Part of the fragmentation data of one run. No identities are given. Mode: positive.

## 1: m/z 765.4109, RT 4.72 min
# Ion m/z | Int.
237.132 | 10000
129.101 | 7510
209.140 | 5801
166.061 | 5347
227.102 | 4946
451.262 | 4709
159.091 | 4563
212.100 | 4399
110.069 | 4109
350.218 | 3965
213.086 | 3872
186.123 | 3491
498.302 | 3345
240.135 | 3328
155.080 | 3237
258.146 | 3091
187.107 | 3074
111.073 | 2874

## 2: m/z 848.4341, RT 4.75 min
# Ion m/z | Int.
344.163 | 10000
848.435 | 7368
129.101 | 3875
261.154 | 2998
287.142 | 2390
475.206 | 2091
345.162 | 1681
201.121 | 1625
374.234 | 1364
167.082 | 1307
283.103 | 1214
363.203 | 1186
588.279 | 1167
242.181 | 1130
187.146 | 1111
610.299 | 1111
141.099 | 1102
399.206 | 1102

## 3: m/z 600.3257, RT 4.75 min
# Ion m/z | Int.
201.122 | 10000
129.101 | 9072
213.086 | 8525
120.079 | 5864
110.069 | 5654
169.132 | 5420
187.106 | 5273
156.101 | 5190
226.154 | 4895
155.079 | 4387
183.111 | 4263
152.057 | 3967
312.155 | 3777
167.079 | 3586
229.117 | 3545
260.197 | 3313
228.129 | 3186
159.092 | 3081

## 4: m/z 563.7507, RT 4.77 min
# Ion m/z | Int.
237.117 | 10000
235.113 | 4458
136.073 | 2649
129.098 | 2083
110.068 | 2073
120.078 | 1924
265.109 | 1903
497.203 | 1387
400.151 | 1377
192.096 | 1293
207.118 | 1232
166.057 | 1193
257.133 | 949
183.143 | 934
193.094 | 905
155.078 | 895
167.085 | 805
101.066 | 751

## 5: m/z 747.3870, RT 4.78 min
# Ion m/z | Int.
412.210 | 10000
341.173 | 5566
129.098 | 5469
430.220 | 4934
258.138 | 4714
159.072 | 4360
543.301 | 4104
313.143 | 4019
173.087 | 3655
136.070 | 3179
183.106 | 3154
171.107 | 2996
295.135 | 2971
326.199 | 2959
394.199 | 2886
213.081 | 2668
155.077 | 2644
342.179 | 2534

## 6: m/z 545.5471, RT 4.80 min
# Ion m/z | Int.
237.130 | 10000
159.088 | 9399
129.100 | 7217
166.058 | 6069
350.212 | 4341
186.120 | 4187
220.104 | 3545
170.057 | 3274
110.069 | 3005
209.135 | 2510
285.188 | 2242
132.078 | 2185
130.062 | 1904
516.305 | 1893
471.264 | 1860
451.260 | 1761
267.176 | 1676
227.097 | 1571

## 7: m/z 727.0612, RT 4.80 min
# Ion m/z | Int.
237.131 | 10000
129.099 | 5430
350.213 | 4229
159.088 | 3826
451.260 | 3616
166.058 | 3542
110.070 | 3450
220.104 | 2725
186.120 | 2306
516.307 | 2234
199.104 | 2068
238.131 | 1686
223.152 | 1674
136.072 | 1483
352.193 | 1479
351.215 | 1455
372.199 | 1436
215.101 | 1431

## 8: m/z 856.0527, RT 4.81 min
# Ion m/z | Int.
343.203 | 10000
344.140 | 7275
486.212 | 5161
415.175 | 5054
258.103 | 3943
231.059 | 3765
201.117 | 3655
600.297 | 3513
129.100 | 3386
213.080 | 3191
599.296 | 3064
203.064 | 2922
173.127 | 2903
110.070 | 2866
458.225 | 2812
298.139 | 2742
415.233 | 2742
185.055 | 2688

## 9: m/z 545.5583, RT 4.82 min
# Ion m/z | Int.
159.092 | 10000
237.136 | 9238
129.102 | 7837
166.061 | 4878
110.071 | 4631
186.125 | 4336
350.221 | 3826
170.059 | 3674
220.110 | 3569
209.140 | 3140
251.151 | 2769
451.269 | 2620
132.081 | 2212
471.277 | 1927
160.095 | 1835
516.316 | 1732
285.193 | 1658
227.102 | 1615

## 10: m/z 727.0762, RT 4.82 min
# Ion m/z | Int.
237.136 | 10000
129.104 | 5615
166.061 | 5156
110.071 | 4368
159.092 | 4138
220.107 | 3823
451.266 | 3762
186.123 | 3311
209.139 | 3242
350.222 | 3013
227.105 | 2460
484.244 | 2253
702.395 | 2107
214.118 | 2092
516.321 | 2076
272.172 | 1893
240.135 | 1847
201.123 | 1793

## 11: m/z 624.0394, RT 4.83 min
# Ion m/z | Int.
622.035 | 10000
540.010 | 1190
477.992 | 462
558.020 | 424
393.973 | 395
413.981 | 262
455.990 | 245
624.036 | 234
475.995 | 234
541.011 | 209

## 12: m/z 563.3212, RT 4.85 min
# Ion m/z | Int.
129.102 | 10000
213.085 | 5093
120.082 | 3877
226.115 | 3877
201.088 | 3640
102.057 | 3101
141.066 | 2959
244.128 | 2849
226.151 | 2800
136.065 | 2673
201.121 | 2642
110.071 | 2532
186.122 | 2389
286.140 | 2168
240.132 | 2089
402.192 | 2057
205.098 | 1868
219.074 | 1868

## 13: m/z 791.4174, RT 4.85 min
# Ion m/z | Int.
237.133 | 10000
129.102 | 8887
159.089 | 7573
659.350 | 5933
110.069 | 5483
120.080 | 4307
220.107 | 4111
451.265 | 3630
227.101 | 3599
416.257 | 3555
201.123 | 3450
213.086 | 3328
240.136 | 3313
251.148 | 3132
186.122 | 3118
171.111 | 3027
166.061 | 2937
350.217 | 2937

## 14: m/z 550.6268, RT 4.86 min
# Ion m/z | Int.
376.129 | 10000
129.101 | 5391
358.117 | 4963
136.075 | 3992
120.080 | 3047
110.071 | 2717
187.108 | 2124
213.088 | 2112
185.123 | 2075
144.080 | 1990
261.143 | 1869
185.091 | 1857
226.156 | 1832
155.080 | 1796
203.123 | 1783
201.120 | 1748
285.150 | 1724
229.119 | 1699

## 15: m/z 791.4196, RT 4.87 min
# Ion m/z | Int.
237.132 | 10000
110.070 | 6250
129.101 | 5776
166.059 | 4976
159.087 | 3899
451.264 | 3557
350.217 | 3491
201.121 | 3306
659.347 | 3203
209.139 | 2666
213.083 | 2610
173.128 | 2524
660.347 | 2507
227.101 | 2386
185.092 | 2368
214.117 | 2302
186.119 | 2135
642.306 | 2108

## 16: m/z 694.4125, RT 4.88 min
# Ion m/z | Int.
129.101 | 10000
227.104 | 5957
213.159 | 5049
185.163 | 4868
201.122 | 4785
155.079 | 4373
120.080 | 4209
173.124 | 4143
199.106 | 3943
127.085 | 3318
187.107 | 3284
186.166 | 2673
213.085 | 2559
242.145 | 2542
159.091 | 2443
183.148 | 2410
313.146 | 2393
214.087 | 2311

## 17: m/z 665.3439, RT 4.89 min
# Ion m/z | Int.
622.026 | 10000
129.101 | 4338
229.117 | 4189
201.122 | 2323
300.153 | 1747
187.105 | 1715
213.086 | 1447
155.082 | 1285
136.073 | 1158
173.127 | 1094
226.152 | 1094
110.070 | 1088
200.140 | 1049
230.114 | 979
159.088 | 972
120.079 | 889
237.132 | 889
169.131 | 870

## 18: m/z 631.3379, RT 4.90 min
# Ion m/z | Int.
237.134 | 10000
129.101 | 9712
159.090 | 9209
166.061 | 8794
110.070 | 6377
350.217 | 5571
229.116 | 5464
220.106 | 5332
183.112 | 4272
451.267 | 3555
201.121 | 3511
186.122 | 3281
187.105 | 3237
120.079 | 3201
199.107 | 3037
209.138 | 3015
300.190 | 2642
132.080 | 2499

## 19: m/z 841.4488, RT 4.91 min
# Ion m/z | Int.
237.132 | 10000
350.216 | 7505
129.101 | 6528
226.153 | 5454
220.107 | 4478
183.147 | 4067
386.235 | 3726
126.053 | 3708
110.070 | 3538
229.116 | 3469
166.059 | 3384
209.093 | 3264
209.136 | 3247
185.092 | 3076
167.078 | 2957
838.441 | 2888
502.257 | 2837
187.108 | 2803

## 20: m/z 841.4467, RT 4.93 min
# Ion m/z | Int.
237.133 | 10000
350.217 | 6978
129.102 | 6475
110.071 | 3523
166.061 | 3523
451.261 | 3506
120.079 | 3403
227.102 | 2988
201.125 | 2849
189.086 | 2798
187.108 | 2678
332.137 | 2573
186.084 | 2418
198.120 | 2383
185.095 | 2366
245.074 | 2280
159.089 | 2211
143.086 | 2194

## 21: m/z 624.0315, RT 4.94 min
# Ion m/z | Int.
622.029 | 10000
540.005 | 1176
477.988 | 503
558.014 | 351
393.969 | 341
475.991 | 288
455.985 | 244
624.032 | 243
415.972 | 210

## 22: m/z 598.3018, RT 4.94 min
# Ion m/z | Int.
279.135 | 10000
120.080 | 8882
110.070 | 8540
201.121 | 6279
129.099 | 5889
281.109 | 5132
229.118 | 4841
136.075 | 4087
185.094 | 3940
187.108 | 3845
282.182 | 3796
156.076 | 3601
213.088 | 3503
141.101 | 3381
185.161 | 3259
93.043 | 3018
159.090 | 2896
272.152 | 2822

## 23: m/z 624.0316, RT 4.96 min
# Ion m/z | Int.
622.029 | 10000
540.004 | 1276
477.988 | 441
558.015 | 400
393.970 | 312
475.993 | 263
624.034 | 241
455.987 | 203
415.970 | 202

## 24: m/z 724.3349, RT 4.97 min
# Ion m/z | Int.
129.100 | 10000
110.070 | 8452
120.082 | 6274
229.117 | 6191
213.085 | 5796
136.074 | 4958
226.154 | 4832
185.054 | 4185
159.088 | 4121
402.125 | 3828
288.084 | 3809
171.074 | 3745
141.102 | 3640
185.091 | 3494
226.117 | 3430
312.156 | 3389
487.237 | 3347
201.121 | 3325

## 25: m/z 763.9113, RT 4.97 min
# Ion m/z | Int.
129.101 | 10000
136.076 | 7739
159.091 | 7583
312.155 | 5933
169.133 | 5483
120.079 | 5107
130.063 | 4932
201.124 | 4402
150.055 | 4382
127.084 | 4341
130.049 | 4087
213.087 | 3989
313.155 | 3989
110.069 | 3870
237.095 | 3616
197.128 | 3596
258.107 | 3477
226.153 | 3438

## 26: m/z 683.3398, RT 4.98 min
# Ion m/z | Int.
120.080 | 10000
129.102 | 8628
446.270 | 6465
207.111 | 4790
175.118 | 4380
616.374 | 4133
159.076 | 4004
183.110 | 3994
141.063 | 3572
187.070 | 3384
201.122 | 3325
172.071 | 3186
271.174 | 3127
226.155 | 2869
288.201 | 2788
244.088 | 2751
136.073 | 2729
219.113 | 2729

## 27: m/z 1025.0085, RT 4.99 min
# Ion m/z | Int.
787.437 | 10000
175.116 | 8032
858.476 | 7417
446.269 | 7339
843.346 | 6572
544.192 | 6548
1025.008 | 5474
473.164 | 4988
159.081 | 4910
357.181 | 4834
416.136 | 4680
527.173 | 4656
1005.553 | 4604
300.159 | 4578
494.264 | 4348
358.135 | 4194
439.110 | 4016
136.073 | 3887

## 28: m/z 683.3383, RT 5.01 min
# Ion m/z | Int.
120.080 | 10000
129.101 | 7588
201.124 | 7339
446.271 | 6426
183.112 | 5342
110.070 | 4524
207.114 | 4507
155.079 | 4297
187.070 | 4050
226.153 | 3860
240.131 | 3726
169.094 | 3650
157.131 | 3440
229.115 | 3440
141.066 | 3252
115.087 | 3081
440.682 | 2927
159.078 | 2737

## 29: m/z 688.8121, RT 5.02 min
# Ion m/z | Int.
129.100 | 10000
219.080 | 9004
120.080 | 6611
171.074 | 6401
247.074 | 4856
188.103 | 4705
198.086 | 4661
227.104 | 4539
276.168 | 4114
346.175 | 3889
295.129 | 3872
361.115 | 3857
201.122 | 3586
423.223 | 3450
199.105 | 3208
159.090 | 3042
444.158 | 2981
213.088 | 2949

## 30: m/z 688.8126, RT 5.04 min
# Ion m/z | Int.
219.078 | 10000
120.079 | 8916
129.101 | 8809
201.125 | 7114
171.075 | 6597
361.116 | 6011
171.111 | 4773
216.095 | 4729
187.107 | 4534
136.071 | 4404
247.073 | 4250
444.151 | 4209
341.219 | 4014
110.069 | 3970
227.100 | 3818
462.163 | 3708
328.162 | 3601
155.079 | 3472

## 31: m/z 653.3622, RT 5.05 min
# Ion m/z | Int.
120.079 | 10000
201.084 | 9316
187.107 | 6851
129.100 | 6772
201.122 | 5825
185.093 | 5693
160.076 | 4829
136.073 | 4778
211.111 | 4541
159.090 | 4304
110.072 | 4277
141.101 | 4199
211.146 | 4199
212.099 | 4199
215.134 | 4172
270.101 | 4148
205.099 | 3806
226.151 | 3752

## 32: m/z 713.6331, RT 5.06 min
# Ion m/z | Int.
133.059 | 10000
129.101 | 8267
204.096 | 8022
187.070 | 4917
201.122 | 3879
226.123 | 3062
173.127 | 2786
269.124 | 2761
326.165 | 2695
143.118 | 2642
110.071 | 2607
217.078 | 2563
159.091 | 2408
200.099 | 2343
215.136 | 2332
136.076 | 2299
199.105 | 2266
120.079 | 2255

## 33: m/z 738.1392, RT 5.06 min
# Ion m/z | Int.
237.132 | 10000
129.101 | 4062
244.089 | 3660
203.138 | 3579
451.263 | 3489
132.101 | 3333
201.121 | 3132
166.059 | 3059
220.105 | 2947
350.216 | 2834
209.139 | 2500
682.359 | 2455
213.084 | 2247
227.100 | 2142
159.092 | 2053
230.112 | 2002
187.069 | 1957
136.072 | 1912

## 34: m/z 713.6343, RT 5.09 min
# Ion m/z | Int.
133.060 | 10000
129.102 | 6621
204.097 | 5952
201.121 | 3633
187.070 | 2854
136.076 | 2600
554.281 | 2510
195.113 | 2408
269.127 | 2236
110.070 | 2085
407.214 | 1873
173.127 | 1821
183.147 | 1812
242.146 | 1731
155.077 | 1680
216.100 | 1630
312.158 | 1478
361.689 | 1478

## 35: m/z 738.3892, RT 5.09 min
# Ion m/z | Int.
237.133 | 10000
129.101 | 8105
159.091 | 6069
201.122 | 5005
230.111 | 4143
110.071 | 4004
185.088 | 3721
451.263 | 3665
187.068 | 3464
155.081 | 3196
186.123 | 3196
203.137 | 3027
173.092 | 2871
213.085 | 2773
227.103 | 2773
220.107 | 2703
187.105 | 2673
102.054 | 2573

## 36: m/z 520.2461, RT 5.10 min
# Ion m/z | Int.
237.123 | 10000
136.075 | 6631
129.101 | 5259
235.116 | 4546
110.069 | 4314
201.123 | 3813
120.079 | 3635
265.118 | 2727
192.099 | 2673
181.097 | 2424
257.139 | 2406
159.091 | 2335
185.091 | 2317
198.121 | 2281
325.229 | 2103
155.075 | 2050
185.163 | 2050
238.129 | 2050

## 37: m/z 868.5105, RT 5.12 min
# Ion m/z | Int.
868.509 | 10000
120.079 | 2646
129.102 | 2505
110.074 | 2078
226.156 | 1742
227.107 | 1588
241.132 | 1538
130.067 | 1395
201.124 | 1355
136.073 | 1344
228.135 | 1283
213.090 | 1222
717.385 | 1222
173.128 | 1212
286.180 | 1191
344.152 | 1141
198.116 | 1120
345.159 | 1100

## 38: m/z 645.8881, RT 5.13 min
# Ion m/z | Int.
110.070 | 10000
129.102 | 8730
133.085 | 7456
120.081 | 6875
136.078 | 5957
187.107 | 5020
201.123 | 4041
200.142 | 3792
142.083 | 3459
146.094 | 3396
181.062 | 3291
202.124 | 2646
215.141 | 2625
229.153 | 2625
129.067 | 2583
226.158 | 2542
102.064 | 2522
215.100 | 2500

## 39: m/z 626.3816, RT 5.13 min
# Ion m/z | Int.
623.035 | 10000
624.037 | 3887
541.012 | 2117
129.102 | 1663
136.073 | 1122
120.081 | 871
167.083 | 744
185.094 | 696
312.154 | 601
239.117 | 541
416.984 | 529
286.172 | 525
478.990 | 521
130.106 | 517
197.130 | 505
110.072 | 489
214.118 | 485
456.993 | 485

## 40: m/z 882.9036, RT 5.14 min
# Ion m/z | Int.
572.225 | 10000
388.102 | 9834
501.187 | 9551
643.264 | 8765
231.062 | 4883
473.191 | 3721
273.074 | 3064
811.317 | 2820
756.349 | 2695
502.192 | 2452
158.044 | 2322
250.124 | 2234
644.266 | 2084
573.228 | 1954
129.102 | 1799
256.166 | 1665
582.241 | 1641
360.107 | 1589

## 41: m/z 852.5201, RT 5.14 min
# Ion m/z | Int.
852.519 | 10000
129.102 | 1533
185.094 | 1187
120.080 | 804
136.074 | 721
427.188 | 556
832.404 | 518
158.097 | 507
230.117 | 503
466.248 | 481
174.092 | 466
189.085 | 466
227.103 | 439
271.110 | 439
187.086 | 421
201.124 | 421
244.135 | 421
276.177 | 421

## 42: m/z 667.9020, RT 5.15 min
# Ion m/z | Int.
622.035 | 10000
129.104 | 2988
201.123 | 2883
623.038 | 2678
166.090 | 2622
133.087 | 2551
144.076 | 1838
276.157 | 1768
159.076 | 1672
213.089 | 1593
217.079 | 1577
110.072 | 1521
177.115 | 1505
173.125 | 1260
231.110 | 1212
147.114 | 1118
227.110 | 1102
188.104 | 1070

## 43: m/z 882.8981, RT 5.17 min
# Ion m/z | Int.
388.099 | 10000
501.186 | 8530
643.255 | 7061
572.222 | 6260
231.060 | 4937
573.226 | 3499
129.102 | 3467
273.075 | 3267
158.045 | 2727
473.192 | 2559
438.186 | 2432
502.186 | 2241
756.342 | 2220
696.279 | 2189
811.316 | 2178
389.102 | 2146
644.259 | 2051
355.176 | 1935

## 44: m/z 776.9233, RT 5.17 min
# Ion m/z | Int.
187.107 | 10000
110.071 | 9326
120.078 | 7422
129.101 | 7422
215.103 | 7183
213.087 | 7036
344.147 | 6504
185.092 | 6289
141.065 | 5664
201.123 | 5615
136.075 | 5083
102.054 | 4963
137.080 | 4241
159.092 | 4167
226.155 | 4121
244.124 | 4072
229.115 | 4023
310.140 | 3928

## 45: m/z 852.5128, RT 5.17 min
# Ion m/z | Int.
852.512 | 10000
120.079 | 4150
129.102 | 3313
187.109 | 3064
201.122 | 2639
110.072 | 2537
244.131 | 2493
215.137 | 2375
747.305 | 2214
240.165 | 1921
212.101 | 1877
258.115 | 1862
227.105 | 1847
101.069 | 1803
153.105 | 1744
585.342 | 1744
155.116 | 1700
397.177 | 1686

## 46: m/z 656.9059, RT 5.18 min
# Ion m/z | Int.
129.102 | 10000
201.125 | 6719
120.080 | 5376
212.105 | 4329
133.085 | 3987
102.056 | 3940
213.087 | 3577
226.153 | 3530
215.137 | 3440
185.056 | 3394
110.071 | 3325
187.106 | 3008
186.127 | 2871
215.099 | 2847
197.133 | 2825
259.095 | 2710
189.086 | 2666
181.098 | 2573

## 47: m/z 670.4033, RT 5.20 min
# Ion m/z | Int.
622.027 | 10000
129.101 | 9067
120.080 | 6650
226.111 | 4675
177.113 | 3389
213.089 | 3372
240.132 | 3296
623.032 | 3259
133.081 | 3018
169.133 | 2998
143.114 | 2979
171.113 | 2942
102.067 | 2812
124.074 | 2793
270.110 | 2793
110.070 | 2664
263.142 | 2664
102.054 | 2607

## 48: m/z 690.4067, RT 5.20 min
# Ion m/z | Int.
129.101 | 10000
201.121 | 8135
133.085 | 7368
110.069 | 5718
532.284 | 4924
120.078 | 4561
223.153 | 4089
171.110 | 3811
199.110 | 3811
189.086 | 3748
104.052 | 3684
185.091 | 3640
244.088 | 3511
136.073 | 3362
199.073 | 3340
200.136 | 3298
235.105 | 3276
144.075 | 3232

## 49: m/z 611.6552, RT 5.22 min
# Ion m/z | Int.
213.085 | 10000
326.170 | 7056
120.079 | 5933
129.100 | 5850
185.089 | 5425
201.122 | 5000
229.114 | 4575
173.126 | 4512
235.107 | 4194
183.112 | 3369
183.148 | 3093
228.134 | 3052
490.230 | 3052
498.734 | 3008
212.140 | 2881
181.098 | 2732
169.132 | 2585
110.071 | 2563

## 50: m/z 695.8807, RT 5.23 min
# Ion m/z | Int.
129.101 | 10000
258.109 | 8271
692.894 | 7109
357.179 | 6890
159.092 | 6714
136.073 | 6616
133.083 | 6421
201.122 | 5776
120.080 | 5728
240.096 | 4741
183.149 | 4519
213.084 | 4346
186.123 | 4248
428.210 | 4172
242.185 | 3828
217.082 | 3801
235.104 | 3579
692.383 | 3408

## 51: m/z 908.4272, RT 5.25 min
# Ion m/z | Int.
388.105 | 10000
501.189 | 9248
572.231 | 9028
129.104 | 5381
643.270 | 4316
343.213 | 3599
260.109 | 3420
120.082 | 3140
136.077 | 3035
149.076 | 2961
256.171 | 2847
473.199 | 2690
273.078 | 2585
231.063 | 2440
458.244 | 2399
757.357 | 2294
185.131 | 2242
356.197 | 2242

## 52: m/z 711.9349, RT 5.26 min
# Ion m/z | Int.
129.104 | 10000
136.077 | 5952
120.082 | 4495
187.146 | 3762
260.111 | 3291
149.076 | 2734
604.395 | 2483
233.168 | 2410
186.128 | 2373
214.158 | 2336
373.197 | 2275
110.072 | 2227
195.115 | 2012
201.126 | 1914
300.122 | 1853
240.138 | 1823
244.096 | 1761
242.151 | 1743

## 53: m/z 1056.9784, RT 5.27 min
# Ion m/z | Int.
260.111 | 10000
129.104 | 3826
373.196 | 3257
215.142 | 3027
187.147 | 2664
344.188 | 2588
149.076 | 2389
520.267 | 1833
104.054 | 1779
243.084 | 1570
443.255 | 1533
201.127 | 1498
401.173 | 1487
261.115 | 1381
229.122 | 1327
674.903 | 1246
243.137 | 1202
300.125 | 1085

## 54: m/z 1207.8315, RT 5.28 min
# Ion m/z | Int.
260.110 | 10000
373.195 | 2727
129.106 | 2432
149.075 | 2106
187.146 | 2054
215.142 | 1902
261.113 | 1841
1017.594 | 1719
839.021 | 1617
520.266 | 1490
243.083 | 1450
175.123 | 1364
401.173 | 1190
1017.098 | 1134
619.339 | 1119
903.031 | 1078
953.077 | 1078
344.189 | 992

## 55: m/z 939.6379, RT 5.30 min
# Ion m/z | Int.
260.107 | 10000
129.103 | 7471
187.144 | 4509
373.194 | 3562
215.140 | 3450
104.053 | 3069
149.074 | 2732
201.124 | 2408
243.136 | 2140
261.111 | 1791
229.120 | 1786
136.076 | 1545
186.125 | 1520
732.962 | 1504
300.122 | 1492
344.184 | 1407
261.164 | 1398
233.165 | 1356

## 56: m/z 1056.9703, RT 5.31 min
# Ion m/z | Int.
260.107 | 10000
129.103 | 5811
373.193 | 3948
215.140 | 2734
344.185 | 2556
187.146 | 2502
149.075 | 2272
201.126 | 2217
261.110 | 2139
104.053 | 2056
593.819 | 2040
675.398 | 2035
383.157 | 2015
593.326 | 1794
226.080 | 1475
120.082 | 1421
871.833 | 1401
228.172 | 1348

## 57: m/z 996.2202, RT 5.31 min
# Ion m/z | Int.
129.103 | 10000
240.099 | 5879
258.109 | 3047
159.091 | 2690
329.149 | 2690
120.081 | 2334
257.199 | 2115
186.125 | 1805
110.072 | 1652
136.077 | 1489
129.065 | 1371
240.136 | 1254
243.143 | 1221
458.192 | 1188
233.165 | 1156
339.204 | 1152
173.130 | 1136
217.135 | 1087

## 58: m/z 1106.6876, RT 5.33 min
# Ion m/z | Int.
129.102 | 10000
240.098 | 8823
258.110 | 5273
329.149 | 3889
458.192 | 3582
120.081 | 3250
129.066 | 3132
110.072 | 2345
241.102 | 2202
608.377 | 2137
240.134 | 2067
136.076 | 1681
155.080 | 1641
186.124 | 1587
216.099 | 1545
480.289 | 1510
257.198 | 1392
195.086 | 1385

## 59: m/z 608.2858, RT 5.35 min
# Ion m/z | Int.
110.067 | 10000
156.071 | 6768
129.097 | 5942
467.210 | 3943
267.097 | 2515
173.121 | 2186
596.246 | 1938
328.115 | 1821
213.078 | 1686
457.146 | 1625
231.091 | 1604
271.095 | 1584
439.142 | 1432
120.076 | 1377
232.102 | 1285
187.102 | 1240
136.067 | 1124
249.087 | 1098

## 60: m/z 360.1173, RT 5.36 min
# Ion m/z | Int.
127.118 | 10000
99.087 | 9243
360.117 | 4531
214.033 | 2231
239.068 | 2151
246.005 | 2102
342.111 | 1733
232.998 | 1255
128.119 | 1026
248.005 | 886
207.266 | 867
229.915 | 837
154.043 | 797
143.081 | 757
210.066 | 707
249.020 | 697
102.051 | 667
219.148 | 667

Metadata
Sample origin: Homo sapiens
MS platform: maXis
Method: aqueous extract, maXis
Material: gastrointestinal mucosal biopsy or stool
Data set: Human dataset
